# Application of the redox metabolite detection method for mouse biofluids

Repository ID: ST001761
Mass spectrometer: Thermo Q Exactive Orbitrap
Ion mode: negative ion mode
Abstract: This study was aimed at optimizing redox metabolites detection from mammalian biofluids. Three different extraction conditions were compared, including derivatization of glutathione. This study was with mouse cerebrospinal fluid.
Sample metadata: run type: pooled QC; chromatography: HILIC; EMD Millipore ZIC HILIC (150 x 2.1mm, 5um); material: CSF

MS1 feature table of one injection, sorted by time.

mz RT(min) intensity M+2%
128.037 14.10 2.0e5 -
90.972 14.10 1.9e5 -
76.971 14.10 1.7e5 -
80.966 14.10 1.2e5 -
145.125 14.12 3.7e4 -
426.941 14.14 5.2e5 -
359.045 14.14 4.6e5 -
260.994 14.14 4.4e5 -
351.061 14.14 2.9e5 -
321.987 14.14 2.6e5 -
276.989 14.14 2.2e5 -
350.978 14.14 2.2e5 -
364.994 14.14 2.0e5 -
332.065 14.14 1.5e5 -
416.951 14.14 1.4e5 -
362.996 14.14 1.2e5 -
275.015 14.14 1.0e5 -
365.978 14.14 7.8e4 -
367.055 14.14 7.7e4 -
279.001 14.14 7.3e4 -
302.054 14.14 4.5e4 -
135.975 14.15 4.1e5 -
138.989 14.15 6.0e4 -
155.003 14.15 4.7e4 -
155.995 14.15 3.9e4 -
110.993 14.15 3.8e4 -
121.031 14.17 2.9e5 -
145.017 14.17 1.5e5 -
87.047 14.17 1.1e5 -
153.115 14.17 8.2e4 -
96.978 14.17 7.3e4 -
89.026 14.20 3.8e5 -
154.950 14.20 1.4e5 -
182.965 14.20 7.3e4 -
134.048 14.20 5.2e4 -
162.963 14.22 1.1e5 -
120.974 14.22 4.2e4 -
76.971 14.25 1.7e5 -
214.002 14.25 1.4e5 -
137.037 14.25 5.9e4 -
116.929 14.25 5.2e4 -
213.188 14.25 4.8e4 -
90.972 14.27 1.9e5 -
101.025 14.27 1.4e5 -
191.022 14.30 6.0e5 -
175.020 14.30 5.8e5 -
165.041 14.30 5.1e5 -
87.010 14.30 5.0e5 -
175.038 14.30 4.9e5 -
138.021 14.30 4.7e5 -
373.044 14.30 4.3e5 -
332.067 14.30 4.3e5 -
129.020 14.30 4.2e5 -
362.998 14.30 4.1e5 -
303.978 14.30 3.9e5 -
275.017 14.30 3.5e5 -
121.030 14.30 3.2e5 -
592.987 14.30 3.1e5 -
165.020 14.30 3.1e5 -
398.959 14.30 3.0e5 -
105.020 14.30 2.9e5 -
273.979 14.30 2.9e5 -
128.036 14.30 2.8e5 -
197.009 14.30 2.6e5 -
358.051 14.30 2.5e5 -
279.002 14.30 2.4e5 -
88.989 14.30 2.2e5 -
147.031 14.30 2.2e5 -
80.966 14.30 1.5e5 -
113.025 14.30 1.4e5 -
136.035 14.30 1.4e5 -
127.005 14.30 1.4e5 -
209.033 14.30 1.4e5 -
111.009 14.30 1.3e5 -
86.000 14.30 1.3e5 -
71.014 14.30 1.3e5 -
166.056 14.30 1.3e5 -
73.030 14.30 1.2e5 -
302.055 14.30 1.1e5 -
174.018 14.30 1.1e5 -
163.027 14.30 1.0e5 -
114.021 14.30 9.3e4 -
157.088 14.30 8.9e4 -
205.161 14.30 8.7e4 -
343.972 14.30 8.4e4 -
75.009 14.30 8.4e4 -
539.029 14.30 8.1e4 -
381.986 14.30 7.1e4 -
531.948 14.30 6.9e4 -
144.031 14.30 6.5e4 -
456.946 14.30 6.0e4 -
411.967 14.30 5.7e4 -
109.042 14.30 5.7e4 -
169.126 14.30 5.4e4 -
96.961 14.30 5.3e4 -
199.003 14.30 5.1e4 -
348.061 14.30 5.1e4 -
116.961 14.30 4.9e4 -
93.019 14.30 4.8e4 -
199.009 14.30 4.4e4 -
165.999 14.30 4.3e4 -
151.078 14.30 4.3e4 -
99.046 14.30 4.0e4 -
284.271 14.30 3.9e4 -
311.065 14.30 3.8e4 -
175.016 14.32 2.2e5 -
128.998 14.32 1.6e5 -
129.056 14.32 9.0e4 -
229.987 14.37 6.6e5 -
426.939 14.37 6.5e5 -
321.986 14.37 6.2e5 -
276.988 14.37 4.8e5 -
350.977 14.37 4.5e5 -
364.992 14.37 4.3e5 -
277.996 14.37 3.3e5 -
416.949 14.37 2.6e5 -
365.994 14.37 2.1e5 -
398.958 14.37 2.0e5 -
129.093 14.37 1.8e5 -
275.014 14.37 1.7e5 -
279.000 14.37 1.5e5 -
362.995 14.37 1.4e5 -
365.976 14.37 1.1e5 -
177.093 14.37 9.5e4 -
367.055 14.37 9.4e4 -
184.963 14.37 9.2e4 -
303.976 14.37 7.7e4 -
168.014 14.37 7.6e4 -
253.003 14.37 7.2e4 -
250.146 14.37 7.2e4 -
456.942 14.37 6.7e4 -
155.109 14.37 6.1e4 -
381.984 14.37 6.0e4 -
112.986 14.37 5.6e4 -
86.025 14.37 5.5e4 -
90.011 14.37 5.1e4 -
254.983 14.37 5.1e4 -
116.080 14.37 4.8e4 -
185.083 14.37 4.8e4 -
343.969 14.37 4.4e4 -
262.154 14.37 4.0e4 -
228.206 14.37 3.9e4 -
179.989 14.37 3.8e4 -
76.970 14.40 1.8e5 -
204.914 14.45 6.6e4 -
199.001 14.50 4.7e4 -
115.004 14.52 2.7e5 -
214.000 14.52 1.3e5 -
151.041 14.52 1.0e5 -
84.009 14.52 9.3e4 -
175.018 14.52 5.1e4 -
138.987 14.52 4.8e4 -
86.000 14.52 4.7e4 -
254.016 14.52 3.8e4 -
257.983 14.54 4.8e5 29
571.002 14.54 2.9e5 -
426.940 14.54 1.4e5 -
260.994 14.54 1.4e5 -
364.994 14.54 7.6e4 -
276.989 14.54 7.0e4 -
350.978 14.54 5.7e4 -
321.988 14.54 5.2e4 -
332.065 14.54 5.0e4 -
362.996 14.54 4.6e4 -
135.031 14.55 4.1e5 -
381.972 14.55 1.6e5 -
351.060 14.55 1.3e5 -
89.025 14.58 3.2e5 -
100.986 14.58 1.9e5 -
87.046 14.58 1.5e5 -
129.093 14.58 1.4e5 -
185.113 14.58 1.4e5 -
138.020 14.58 1.2e5 -
141.093 14.58 3.7e4 -
115.077 14.60 3.5e5 -
76.971 14.60 1.7e5 -
171.104 14.60 1.4e5 -
162.961 14.60 1.2e5 -
198.955 14.60 6.0e4 -
135.971 14.65 4.9e5 -
306.987 14.65 3.7e5 9
135.030 14.65 3.5e5 -
257.983 14.65 1.9e5 -
95.981 14.65 1.2e5 -
101.025 14.65 1.1e5 -
351.060 14.65 7.7e4 -
259.986 14.65 4.6e4 -
195.087 14.68 6.5e4 -
100.986 14.70 1.8e5 -
185.156 14.70 6.5e4 -
215.978 14.70 4.1e4 -
128.997 14.75 1.7e5 -
101.061 14.75 1.5e5 -
378.989 14.75 1.2e5 -
122.968 14.75 1.2e5 -
163.062 14.75 5.2e4 -
131.083 14.75 4.6e4 -
143.108 14.78 6.4e5 -
172.959 14.78 4.4e5 -
89.025 14.78 2.9e5 -
183.113 14.78 2.7e5 -
173.105 14.78 2.2e5 -
129.020 14.78 2.0e5 -
154.948 14.78 1.5e5 -
205.095 14.78 4.5e4 -
121.030 14.80 3.0e5 -
93.035 14.80 1.1e5 -
134.048 14.80 4.6e4 -
444.949 14.80 4.1e4 -
129.093 14.83 1.5e5 -
166.055 14.83 6.9e4 -
74.994 14.83 4.9e4 -
90.972 14.88 2.1e5 -
115.077 14.90 3.3e5 -
101.061 14.90 1.5e5 -
180.959 14.90 7.7e4 -
173.958 14.93 4.4e4 -
135.946 14.93 3.9e4 -
145.124 14.98 3.7e4 -
389.476 15.00 3.8e4 -
121.030 15.03 3.1e5 -
135.030 15.08 3.1e5 -
135.030 15.20 3.2e5 -
162.960 15.20 1.2e5 -
257.982 15.20 6.2e4 -
416.948 15.20 4.5e4 -
121.030 15.23 2.9e5 -
158.128 15.23 6.9e4 -
235.122 15.23 4.0e4 -
93.035 15.25 9.2e4 -
141.002 15.25 5.9e4 -
88.004 15.30 1.1e5 -
135.971 15.38 3.7e5 -
93.035 15.38 1.1e5 -
121.030 15.40 2.8e5 -
90.971 15.40 1.9e5 -
115.041 15.40 1.3e5 -
246.931 15.43 6.9e4 -
257.982 15.43 4.6e4 -
135.030 15.51 3.2e5 -
89.025 15.51 2.8e5 -
117.020 15.51 1.6e5 -
88.004 15.51 9.7e4 -
96.978 15.51 5.7e4 -
109.041 15.53 4.2e4 -
90.972 15.63 1.9e5 -
162.961 15.63 1.3e5 -
232.925 15.66 6.9e4 -
96.978 15.66 6.5e4 -
128.997 15.68 1.6e5 -
169.088 15.68 4.1e4 -
135.030 15.73 4.5e5 -
135.971 15.73 4.2e5 -
306.986 15.73 2.8e5 9
222.916 15.73 1.6e5 -
257.982 15.73 1.3e5 -
293.177 15.73 1.1e5 -
177.029 15.73 4.5e4 -
294.904 15.78 5.1e4 -
200.175 15.78 4.4e4 -
89.025 15.83 2.6e5 -
171.067 15.83 3.9e4 -
147.031 15.86 1.5e5 -
154.015 15.86 8.6e4 -
100.041 15.86 4.2e4 -
96.978 15.91 5.5e4 -
121.030 15.93 3.0e5 -
156.944 15.93 2.1e5 -
76.970 15.93 1.7e5 -
89.025 15.96 2.6e5 -
172.143 15.98 3.8e4 -
262.909 16.01 8.9e4 -
228.993 16.01 4.9e4 -
135.971 16.06 3.8e5 -
100.986 16.08 2.0e5 -
115.041 16.08 1.1e5 -
257.982 16.08 7.8e4 -
397.965 16.08 3.8e4 -
143.108 16.13 6.0e5 -
89.025 16.16 2.5e5 -
90.972 16.16 2.0e5 -
96.978 16.16 6.7e4 -
115.004 16.18 1.6e5 -
138.020 16.18 1.0e5 -
141.093 16.18 4.3e4 -
115.077 16.21 3.4e5 -
135.972 16.28 4.2e5 -
129.020 16.28 1.5e5 -
94.993 16.31 2.2e5 -
166.055 16.31 5.9e4 -
110.025 16.33 1.1e5 -
96.978 16.33 5.9e4 -
87.045 16.39 1.4e5 -
196.985 16.49 9.6e4 -
96.978 16.56 7.2e4 -
135.972 16.64 3.9e5 -
94.994 16.64 2.4e5 -
416.949 16.64 7.9e4 -
303.976 16.64 6.6e4 -
376.863 16.66 4.2e4 -
89.025 16.76 2.6e5 -
396.962 16.76 2.4e5 -
396.973 16.76 4.2e4 -
259.986 16.78 6.3e4 -
121.030 16.79 2.9e5 -
128.036 16.79 2.1e5 -
350.977 16.79 1.2e5 -
96.978 16.79 6.9e4 -
92.022 16.79 5.6e4 -
100.986 16.84 1.8e5 -
115.077 16.91 3.0e5 -
80.965 16.94 1.0e5 -
198.991 16.94 4.9e4 -
96.978 16.96 6.1e4 -
147.030 16.99 1.4e5 -
117.020 17.01 1.2e5 -
229.977 17.01 5.9e4 -
157.124 17.04 5.7e5 -
115.077 17.04 2.9e5 -
101.061 17.04 1.4e5 -
90.971 17.06 1.6e5 -
129.092 17.06 1.4e5 -
80.965 17.06 1.2e5 -
143.108 17.09 5.8e5 -
135.971 17.11 3.3e5 -
128.036 17.11 2.0e5 -
172.971 17.11 1.1e5 -
135.030 17.14 3.0e5 -
90.972 17.16 1.8e5 -
197.988 17.21 2.6e5 -
250.949 17.21 1.7e5 -
135.972 17.24 3.2e5 -
115.077 17.24 2.9e5 -
354.881 17.24 4.7e4 -
128.998 17.27 1.4e5 -
162.962 17.27 9.5e4 -
89.025 17.32 2.4e5 -
101.062 17.32 1.3e5 -
87.046 17.32 1.3e5 -
198.956 17.32 4.2e4 -
156.944 17.34 1.8e5 -
105.020 17.34 1.2e5 -
88.005 17.34 8.7e4 -
314.887 17.34 8.5e4 -
94.994 17.39 2.7e5 -
129.020 17.39 1.5e5 -
406.904 17.39 7.7e4 -
135.972 17.42 3.5e5 -
90.972 17.42 1.7e5 -
117.020 17.42 1.5e5 -
76.971 17.42 1.4e5 -
153.998 17.42 1.4e5 -
154.948 17.42 1.1e5 -
123.903 17.42 5.1e4 -
365.996 17.42 4.7e4 -
135.031 17.44 3.4e5 -
115.041 17.44 1.0e5 -
143.109 17.47 5.4e5 -
157.125 17.47 5.4e5 -
115.077 17.47 3.1e5 -
121.030 17.47 2.9e5 -
128.036 17.47 2.3e5 -
328.927 17.47 1.6e5 -
147.031 17.47 1.3e5 -
138.021 17.47 9.3e4 -
166.056 17.47 5.4e4 -
154.961 17.49 8.9e4 -
222.917 17.52 1.3e5 -
194.907 17.52 6.9e4 -
254.920 17.54 1.1e5 -
281.251 17.59 1.5e5 -
325.187 17.59 1.1e5 -
311.171 17.59 8.8e4 -
339.204 17.59 8.2e4 -
256.238 17.59 7.5e4 -
249.151 17.59 7.4e4 -
241.219 17.59 7.0e4 -
169.088 17.59 4.2e4 -
153.998 17.62 1.9e5 -
279.236 17.62 1.5e5 -
306.988 17.62 1.2e5 -
257.984 17.62 5.5e4 -
371.070 17.62 4.9e4 -
265.150 17.66 5.9e4 -
94.994 17.69 2.9e5 -
156.944 17.69 1.7e5 -
254.921 17.69 1.3e5 -
156.909 17.69 8.6e4 -
96.978 17.69 6.7e4 -
135.031 17.72 4.0e5 -
147.031 17.72 1.4e5 -
151.041 17.72 1.0e5 -
250.146 17.72 4.1e4 -
74.994 17.77 4.8e4 -
105.937 17.77 3.8e4 -
239.141 17.77 3.8e4 -
172.959 17.79 2.8e5 -
115.077 17.82 3.3e5 -
89.025 17.82 2.6e5 -
129.093 17.82 1.4e5 -
